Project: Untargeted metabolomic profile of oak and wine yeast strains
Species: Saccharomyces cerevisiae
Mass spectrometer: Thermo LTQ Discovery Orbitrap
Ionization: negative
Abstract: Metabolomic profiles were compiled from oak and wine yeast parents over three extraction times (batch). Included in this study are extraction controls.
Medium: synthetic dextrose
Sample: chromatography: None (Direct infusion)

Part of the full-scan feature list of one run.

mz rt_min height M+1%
326.980 0.14 3.4e4 -
211.002 0.14 2.2e4 -
98.956 0.15 5.8e5 -
101.025 0.15 2.9e5 -
352.833 0.15 2.5e5 -
143.108 0.15 1.4e5 -
218.906 0.15 1.4e5 -
143.047 0.15 1.3e5 -
132.997 0.15 1.1e5 -
87.009 0.15 9.4e4 -
116.072 0.15 9.3e4 -
118.981 0.15 8.2e4 -
117.037 0.15 7.6e4 -
156.927 0.15 6.8e4 -
129.020 0.15 5.2e4 -
173.010 0.15 5.2e4 -
234.883 0.15 4.9e4 -
699.535 0.15 4.5e4 -
241.012 0.15 4.1e4 -
218.914 0.15 4.0e4 -
148.992 0.15 3.2e4 -
411.242 0.15 2.5e4 -
87.555 0.15 2.2e4 -
232.884 0.15 1.5e6 -
78.959 0.15 3.9e5 -
171.140 0.15 3.1e5 16
130.088 0.15 1.3e5 -
368.808 0.15 1.2e5 -
95.014 0.15 4.7e4 -
164.072 0.15 4.5e4 -
399.848 0.15 3.3e4 -
243.197 0.15 3.0e4 -
72.994 0.15 2.0e4 -
96.961 0.16 1.3e7 -
283.265 0.16 3.6e6 17
253.218 0.16 8.3e5 15
194.937 0.16 7.2e5 -
271.228 0.16 2.4e5 -
404.044 0.16 2.3e5 -
325.185 0.16 2.2e5 -
311.169 0.16 1.8e5 -
272.089 0.16 1.4e5 -
297.244 0.16 1.1e5 -
97.960 0.16 9.8e4 -
244.014 0.16 7.4e4 -
495.043 0.16 4.5e4 -
113.061 0.16 3.6e4 -
176.937 0.16 2.9e4 -
270.252 0.16 2.6e4 -
277.024 0.17 7.9e5 5
131.083 0.17 6.0e5 -
259.023 0.17 3.4e5 -
272.056 0.17 3.2e5 -
113.025 0.17 2.7e5 -
232.893 0.17 2.3e5 -
71.014 0.17 2.2e5 -
168.991 0.17 1.5e5 -
118.052 0.17 1.1e5 -
314.980 0.17 1.0e5 -
265.012 0.17 9.4e4 -
339.200 0.17 9.3e4 -
241.218 0.17 9.2e4 -
229.012 0.17 8.6e4 -
171.007 0.17 7.8e4 -
281.970 0.17 6.9e4 -
280.986 0.17 6.6e4 -
374.816 0.17 6.6e4 -
310.012 0.17 6.3e4 -
243.030 0.17 5.9e4 -
224.948 0.17 5.6e4 -
313.045 0.17 5.5e4 -
677.498 0.17 5.4e4 -
200.174 0.17 4.1e4 -
196.949 0.17 3.1e4 -
111.009 0.18 6.2e5 -
393.085 0.18 2.4e5 -
125.025 0.18 1.8e5 -
254.866 0.18 1.5e5 -
321.064 0.18 1.5e5 -
88.041 0.18 1.1e5 -
270.840 0.18 1.0e5 -
335.080 0.18 8.7e4 -
363.111 0.18 7.6e4 -
434.930 0.18 7.2e4 -
390.791 0.18 7.0e4 -
392.089 0.18 6.6e4 -
187.025 0.18 6.5e4 -
307.080 0.18 5.8e4 -
205.053 0.18 5.1e4 -
154.999 0.18 4.3e4 -
128.036 0.19 3.4e5 -
321.100 0.19 7.0e4 -
376.945 0.19 6.5e4 -
206.938 0.19 6.0e4 -
254.959 0.19 5.8e4 -
280.995 0.19 5.1e4 -
297.154 0.19 5.0e4 -
210.089 0.19 3.4e4 -
316.716 0.19 2.9e4 -
102.057 0.19 4.7e5 -
108.997 0.19 9.2e4 -
344.033 0.19 9.0e4 -
383.115 0.19 6.8e4 -
450.903 0.19 5.5e4 -
126.906 0.19 3.3e4 -
146.046 0.20 1.7e6 5
132.031 0.20 4.4e5 -
174.089 0.20 3.9e5 8
277.033 0.20 2.1e5 -
168.028 0.20 1.6e5 -
85.030 0.20 1.4e5 -
134.917 0.20 1.1e5 -
354.153 0.20 6.7e4 -
319.926 0.20 5.5e4 -
265.021 0.20 4.0e4 -
483.032 0.20 3.4e4 -
139.008 0.20 3.3e4 -
367.106 0.21 1.3e6 11
366.110 0.21 3.7e5 -
127.052 0.21 1.4e5 -
161.046 0.21 1.1e5 -
326.110 0.21 9.6e4 -
187.043 0.21 6.7e4 -
188.057 0.21 6.4e4 -
266.005 0.21 4.3e4 -
277.075 0.21 4.3e4 -
352.225 0.21 3.0e4 -
318.950 0.21 2.9e4 -
247.064 0.22 1.1e5 -
173.094 0.22 6.8e4 -
302.968 0.22 6.2e4 -
157.032 0.22 5.3e4 -
333.056 0.22 4.6e4 -
260.874 0.22 2.7e4 -
145.062 0.23 1.3e6 -
179.057 0.23 5.8e5 6
325.126 0.23 2.8e5 -
184.002 0.23 1.8e5 -
154.063 0.23 1.2e5 -
143.035 0.23 1.1e5 -
307.085 0.23 1.0e5 -
104.036 0.23 7.0e4 -
292.822 0.23 5.6e4 -
174.078 0.23 5.4e4 -
228.920 0.23 5.3e4 -
217.012 0.23 4.0e4 -
196.071 0.23 4.0e4 -
212.045 0.23 3.8e4 -
359.120 0.23 2.6e5 -
119.035 0.23 1.0e5 -
283.030 0.23 7.8e4 -
196.999 0.23 5.5e4 -
156.991 0.23 5.5e4 -
336.962 0.23 5.2e4 -
194.947 0.23 4.2e4 -
132.087 0.23 3.1e4 -
244.893 0.23 2.2e4 -
59.050 0.24 5.8e4 -
298.116 0.24 3.5e4 -
316.206 0.24 2.4e4 -
153.017 0.25 4.3e4 -
268.860 0.25 3.5e4 -
158.971 0.26 5.8e4 -
66.085 0.26 2.4e4 -
183.018 0.27 7.6e4 -
304.957 0.27 5.1e4 -
485.780 0.27 4.5e4 -
101.061 0.27 2.5e4 -
290.842 0.28 4.6e4 -
399.857 0.28 3.5e4 -
680.511 0.28 3.4e4 -
174.909 0.28 2.3e4 -
94.981 0.30 2.2e6 -
256.854 0.30 3.3e4 -
216.956 0.30 3.1e4 -
316.861 0.30 2.9e4 -
311.296 0.31 4.7e4 -
330.864 0.31 4.3e4 -
157.064 0.32 1.9e5 -
281.108 0.32 1.1e5 -
251.098 0.32 5.3e4 -
235.041 0.32 4.7e4 -
252.886 0.32 3.9e4 -
211.061 0.32 3.8e4 -
195.087 0.32 4.2e4 -
188.903 0.34 5.4e4 -
236.862 0.35 2.4e5 -
198.906 0.35 8.2e4 -
195.889 0.35 7.1e4 -
196.963 0.35 6.4e4 -
262.878 0.36 4.6e4 -
147.068 0.37 4.5e4 -
680.464 0.37 4.1e4 -
336.818 0.37 3.0e4 -
145.099 0.38 5.3e4 -
219.068 0.38 2.6e4 -
317.161 0.39 3.5e4 -
94.981 0.40 3.1e6 -
116.960 0.40 2.5e5 -
59.051 0.40 1.6e5 -
